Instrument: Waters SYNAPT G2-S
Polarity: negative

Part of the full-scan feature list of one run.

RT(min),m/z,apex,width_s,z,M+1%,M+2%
4.38,270.061,7.8e2,17,-,-,-
4.38,186.112,4.8e2,5,-,-,-
4.38,395.172,4.8e2,7,-,-,-
4.38,277.165,4.2e2,4,-,-,-
4.38,579.256,3.3e2,5,-,-,-
4.40,271.154,9.1e2,6,-,-,-
4.40,327.108,6.3e2,5,-,-,-
4.40,223.097,4.7e2,6,-,-,-
4.40,263.127,3.2e2,8,-,-,-
4.40,489.069,3.0e2,6,-,-,-
4.40,404.175,2.4e2,14,-,-,-
4.43,435.223,2.8e3,5,1,25,-
4.43,137.024,2.3e3,16,-,-,-
4.43,529.137,6.4e2,9,-,-,-
4.43,223.060,5.9e2,7,-,-,-
4.43,256.155,5.4e2,5,-,-,-
4.43,409.207,5.0e2,6,-,-,-
4.43,633.293,4.5e2,7,-,-,-
4.43,306.137,4.4e2,7,-,-,-
4.43,656.798,3.2e2,5,-,-,-
4.43,173.117,2.4e2,5,-,-,-
4.43,381.154,2.0e2,9,-,-,-
4.44,449.108,2.7e3,6,1,25,12
4.44,254.102,1.6e3,5,-,-,-
4.44,185.117,1.6e3,5,-,-,-
4.44,373.187,1.0e3,9,-,-,-
4.44,285.170,8.3e2,5,-,-,-
4.44,283.117,8.3e2,6,-,-,-
4.44,271.117,6.1e2,5,-,-,-
4.44,349.201,4.9e2,5,-,-,-
4.44,273.077,4.8e2,8,-,-,-
4.44,461.203,4.8e2,5,-,-,-
4.44,471.091,4.7e2,5,-,-,-
4.44,459.094,4.5e2,6,-,-,-
4.44,242.996,4.2e2,16,-,-,-
4.44,433.207,3.0e2,15,-,-,-
4.44,283.155,2.5e2,9,-,-,-
4.44,393.157,2.5e2,11,-,-,-
4.44,399.164,2.4e2,22,-,-,-
4.44,325.166,2.4e2,8,-,-,-
